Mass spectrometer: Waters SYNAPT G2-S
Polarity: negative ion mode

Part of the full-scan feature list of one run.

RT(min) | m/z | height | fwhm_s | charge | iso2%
8.74 | 309.174 | 2.1e4 | 5 | 1 | -
8.74 | 251.129 | 4.8e3 | 4 | - | -
8.75 | 555.272 | 8.2e5 | 4 | 1 | 4
8.75 | 623.259 | 2.8e4 | 4 | 1 | -
8.75 | 327.233 | 9.2e3 | 4 | 1 | -
8.75 | 855.443 | 4.3e3 | 4 | 1 | -
8.77 | 507.272 | 8.4e4 | 6 | 1 | -
8.77 | 531.272 | 1.7e4 | 5 | 1 | -
8.82 | 386.237 | 1.2e5 | 5 | 1 | 5
8.82 | 434.237 | 1.4e4 | 5 | 1 | -
8.82 | 279.164 | 9.5e3 | 7 | 1 | -
8.83 | 410.237 | 6.7e4 | 5 | 1 | -
8.83 | 277.110 | 6.2e3 | 5 | - | -
8.85 | 353.200 | 1.6e4 | 5 | 1 | 6
8.85 | 275.168 | 8.9e3 | 17 | 1 | -
8.85 | 647.379 | 6.5e3 | 4 | - | -
8.87 | 571.288 | 6.2e5 | 5 | 1 | 4
8.87 | 639.276 | 1.2e4 | 5 | 1 | -
8.87 | 385.222 | 8.2e3 | 4 | - | -
8.89 | 311.169 | 2.8e4 | 10 | 1 | 6
8.89 | 597.304 | 1.7e4 | 5 | 1 | -
8.90 | 645.325 | 2.8e4 | 5 | 1 | 9
8.90 | 557.287 | 1.7e4 | 3 | 1 | -
8.92 | 431.183 | 7.6e3 | 4 | - | -
8.94 | 520.267 | 4.0e4 | 4 | 1 | -
8.94 | 568.267 | 3.9e4 | 4 | 1 | -
8.94 | 397.226 | 1.4e4 | 4 | 1 | -
8.94 | 473.215 | 6.2e3 | 4 | - | -
8.94 | 542.250 | 4.6e3 | 4 | - | -
8.95 | 500.278 | 5.7e4 | 12 | - | -
8.95 | 524.278 | 4.7e4 | 6 | 1 | -
8.95 | 790.538 | 2.0e4 | 6 | 1 | 25
8.95 | 544.267 | 1.7e4 | 5 | 1 | -
8.95 | 714.551 | 1.7e4 | 22 | 1 | 11
8.95 | 744.548 | 9.3e3 | 21 | - | -
8.95 | 740.521 | 8.9e3 | 6 | 1 | -
8.95 | 738.507 | 8.7e3 | 7 | 1 | -
8.95 | 764.522 | 8.2e3 | 6 | 1 | -
8.95 | 748.526 | 8.1e3 | 6 | 1 | -
8.95 | 776.556 | 5.3e3 | 8 | 1 | -
8.95 | 774.539 | 4.0e3 | 6 | 1 | -
8.97 | 802.559 | 8.2e4 | 106 | 1 | 15
8.97 | 830.588 | 1.1e4 | 107 | 1 | 24
8.97 | 313.238 | 9.8e3 | 4 | - | -
8.97 | 760.556 | 6.7e3 | 23 | 1 | 14
8.97 | 441.252 | 6.0e3 | 5 | - | -
8.97 | 553.314 | 5.5e3 | 9 | 1 | -
8.97 | 750.537 | 4.5e3 | 7 | 1 | 20
8.97 | 647.320 | 4.1e3 | 6 | - | -
9.00 | 483.272 | 1.8e5 | 5 | 1 | 4
9.00 | 551.260 | 6.2e3 | 5 | - | -
9.00 | 533.288 | 6.0e3 | 6 | 1 | -
9.00 | 255.233 | 4.4e3 | 8 | 1 | -
9.03 | 597.304 | 4.6e4 | 6 | 1 | -
9.03 | 412.252 | 1.1e4 | 5 | 1 | -
9.03 | 645.364 | 7.1e3 | 4 | - | -
9.03 | 713.351 | 4.9e3 | 17 | 1 | -
9.05 | 362.237 | 6.0e4 | 4 | 1 | -
9.05 | 359.223 | 4.4e3 | 5 | - | -
9.07 | 421.226 | 1.1e5 | 4 | 1 | 5
9.07 | 557.288 | 9.4e3 | 5 | 1 | -
9.12 | 570.282 | 6.5e3 | 4 | - | -
9.12 | 359.187 | 4.6e3 | 12 | 1 | -
9.14 | 291.200 | 2.0e5 | 14 | 1 | 4
9.14 | 483.272 | 1.4e5 | 5 | 1 | 3
9.14 | 293.179 | 5.1e4 | 6 | 1 | 5
9.14 | 753.382 | 2.4e4 | 17 | 1 | 11
9.14 | 701.351 | 4.4e3 | 28 | 1 | 16
9.15 | 395.310 | 5.8e5 | 5 | 1 | 3
9.15 | 509.288 | 6.7e4 | 5 | 1 | -
9.15 | 463.298 | 3.5e4 | 5 | 1 | -
9.15 | 441.315 | 3.3e4 | 5 | - | -
9.15 | 1152.869 | 1.8e4 | 5 | - | -
9.15 | 683.340 | 7.1e3 | 30 | 1 | -
9.18 | 474.262 | 4.5e3 | 4 | - | -
9.20 | 498.262 | 4.4e4 | 5 | 1 | -
9.20 | 388.252 | 2.8e4 | 6 | 1 | 4
9.20 | 426.160 | 4.9e3 | 7 | 1 | -
9.22 | 325.184 | 2.3e4 | 9 | 1 | 4
9.22 | 585.304 | 2.3e4 | 5 | - | -
9.22 | 546.283 | 1.2e4 | 5 | 1 | -
9.23 | 279.196 | 3.4e4 | 3 | 1 | -
9.23 | 697.356 | 3.0e4 | 21 | 1 | 8
9.23 | 586.312 | 2.3e4 | 4 | 1 | -
9.23 | 347.184 | 8.5e3 | 6 | - | -
9.23 | 475.262 | 6.0e3 | 6 | - | -
9.23 | 715.366 | 4.7e3 | 20 | 1 | -
9.27 | 807.392 | 7.7e3 | 47 | 1 | -
9.29 | 395.310 | 1.0e6 | 4 | 1 | 2
9.29 | 463.297 | 3.5e4 | 4 | 1 | -
9.29 | 1152.869 | 2.0e4 | 4 | 1 | -
9.29 | 394.304 | 2.0e4 | 4 | - | -
9.29 | 1097.876 | 7.8e3 | 4 | - | -
9.29 | 751.366 | 6.1e3 | 54 | 1 | -
9.32 | 293.086 | 2.0e5 | 8 | 1 | 4
9.32 | 498.262 | 8.9e3 | 5 | - | -
9.32 | 512.300 | 5.2e3 | 7 | - | -
9.32 | 452.277 | 4.8e3 | 6 | - | -
9.32 | 821.407 | 4.5e3 | 49 | 1 | -
9.34 | 497.288 | 7.0e3 | 6 | 1 | -
9.37 | 337.205 | 9.1e3 | 6 | 1 | -
9.38 | 496.267 | 8.1e3 | 6 | - | -
9.38 | 819.498 | 4.6e3 | 28 | - | -
9.40 | 723.371 | 7.1e3 | 31 | 1 | -
9.42 | 522.283 | 2.3e4 | 6 | 1 | -
9.42 | 828.573 | 1.3e4 | 108 | - | -
9.43 | 293.086 | 1.4e5 | 4 | 1 | -
9.45 | 749.574 | 4.8e3 | 107 | - | -
9.47 | 307.195 | 8.0e3 | 8 | 1 | -
9.47 | 381.231 | 6.9e3 | 5 | 1 | -
9.49 | 281.212 | 7.5e3 | 4 | - | -
9.49 | 116.929 | 6.9e3 | 94 | - | -
9.49 | 829.577 | 5.6e3 | 112 | - | -
9.49 | 497.289 | 4.1e3 | 4 | - | -
9.50 | 479.284 | 1.8e4 | 10 | 1 | 7
9.50 | 450.262 | 8.1e3 | 5 | 1 | -
9.50 | 656.320 | 4.1e3 | 6 | - | -
9.52 | 538.314 | 7.1e3 | 6 | 1 | -
9.52 | 489.277 | 6.4e3 | 7 | 1 | -
9.52 | 632.319 | 4.5e3 | 5 | 1 | -
9.57 | 667.306 | 1.0e4 | 8 | 1 | -
9.57 | 339.200 | 9.6e3 | 9 | 1 | 7
9.57 | 522.283 | 8.2e3 | 7 | - | -
9.58 | 599.320 | 1.4e6 | 9 | 1 | 4
9.58 | 524.278 | 3.5e5 | 4 | 1 | 4
9.58 | 305.215 | 1.1e5 | 17 | 1 | 4
9.58 | 624.203 | 3.3e4 | 4 | 1 | -
9.58 | 327.233 | 1.0e4 | 4 | 1 | -
9.58 | 699.244 | 1.0e4 | 6 | 1 | 12
9.58 | 592.265 | 1.0e4 | 4 | 1 | -
9.60 | 271.228 | 7.0e3 | 5 | - | -
9.62 | 476.278 | 1.4e5 | 4 | 1 | -
9.62 | 600.202 | 4.4e4 | 3 | 1 | -
9.62 | 612.330 | 2.4e4 | 4 | 1 | -
9.62 | 576.203 | 1.8e4 | 4 | - | -
9.62 | 552.308 | 8.5e3 | 3 | 1 | -
9.63 | 500.278 | 3.9e5 | 4 | 1 | 3
9.63 | 303.232 | 1.9e4 | 4 | 1 | -
9.63 | 568.265 | 8.3e3 | 5 | 1 | -
9.65 | 564.330 | 2.2e5 | 4 | 1 | 4
9.65 | 504.309 | 9.9e4 | 4 | 1 | -
9.65 | 636.259 | 1.6e4 | 5 | 1 | -
9.65 | 279.233 | 1.5e4 | 5 | 1 | -
9.65 | 1019.609 | 8.0e3 | 3 | - | -
9.65 | 824.547 | 4.2e3 | 5 | 1 | -
9.67 | 588.330 | 7.4e4 | 4 | 1 | 6
9.67 | 528.309 | 3.4e4 | 4 | 1 | -
9.67 | 660.260 | 6.4e3 | 4 | - | -
9.69 | 311.223 | 3.7e4 | 5 | - | -
9.69 | 390.268 | 2.1e4 | 5 | 1 | -
9.69 | 511.303 | 8.8e3 | 7 | 1 | -
9.70 | 524.278 | 5.8e4 | 5 | 1 | -
9.73 | 612.330 | 1.4e4 | 4 | 1 | -
9.73 | 552.309 | 6.6e3 | 4 | - | -
9.75 | 500.278 | 6.3e4 | 5 | - | -
9.77 | 476.277 | 1.1e5 | 4 | 1 | -
9.77 | 576.203 | 8.4e3 | 4 | - | -
9.77 | 544.265 | 5.2e3 | 4 | - | -
9.78 | 526.293 | 8.2e4 | 4 | 1 | -
9.78 | 588.330 | 1.4e4 | 4 | 1 | -
9.78 | 626.218 | 6.4e3 | 4 | - | -
9.78 | 329.249 | 4.5e3 | 8 | - | -
9.80 | 564.330 | 9.2e4 | 5 | 1 | 5
9.80 | 636.260 | 9.4e3 | 5 | 1 | -
9.82 | 504.309 | 5.4e4 | 4 | 1 | -
9.82 | 614.342 | 5.6e3 | 4 | - | -
9.82 | 815.560 | 4.5e3 | 9 | - | -
9.83 | 295.228 | 1.4e5 | 6 | 1 | 2
9.83 | 501.099 | 1.3e4 | 5 | 1 | 17
9.85 | 511.303 | 1.7e4 | 7 | 1 | 4
9.85 | 277.217 | 8.6e3 | 4 | 1 | -
9.85 | 363.215 | 8.6e3 | 5 | 1 | -
9.87 | 221.155 | 1.1e4 | 5 | - | -
9.87 | 874.487 | 5.4e3 | 77 | - | -
9.87 | 819.511 | 5.2e3 | 20 | 1 | 24
9.93 | 502.293 | 2.9e4 | 5 | 1 | -
9.93 | 293.212 | 1.3e4 | 8 | 1 | -
9.95 | 688.547 | 5.9e3 | 130 | - | -
9.97 | 297.243 | 8.2e4 | 4 | 1 | -
9.97 | 452.277 | 4.2e4 | 4 | 1 | -
9.97 | 590.345 | 2.0e4 | 4 | 1 | -
9.97 | 528.272 | 1.5e4 | 3 | - | -
9.97 | 530.324 | 8.2e3 | 4 | - | -
9.97 | 365.230 | 5.7e3 | 3 | - | -
9.97 | 552.203 | 4.8e3 | 3 | - | -
10.00 | 343.227 | 1.4e4 | 4 | 1 | -
10.00 | 255.233 | 5.5e3 | 7 | - | -
10.02 | 540.330 | 7.1e4 | 4 | 1 | -
10.02 | 480.309 | 3.4e4 | 4 | 1 | -
10.02 | 612.260 | 6.6e3 | 4 | - | -
10.03 | 526.293 | 9.1e3 | 5 | 1 | -
10.03 | 584.319 | 4.4e3 | 4 | 1 | -
10.07 | 747.564 | 2.8e4 | 88 | 1 | -
10.07 | 687.543 | 1.5e4 | 123 | - | -
10.07 | 502.292 | 7.4e3 | 5 | - | -
10.07 | 293.212 | 7.2e3 | 5 | - | -
10.10 | 319.230 | 8.5e4 | 9 | 1 | 2
10.10 | 387.216 | 4.3e3 | 5 | - | -
10.10 | 819.495 | 4.1e3 | 11 | 1 | -
10.11 | 590.346 | 4.7e3 | 5 | - | -
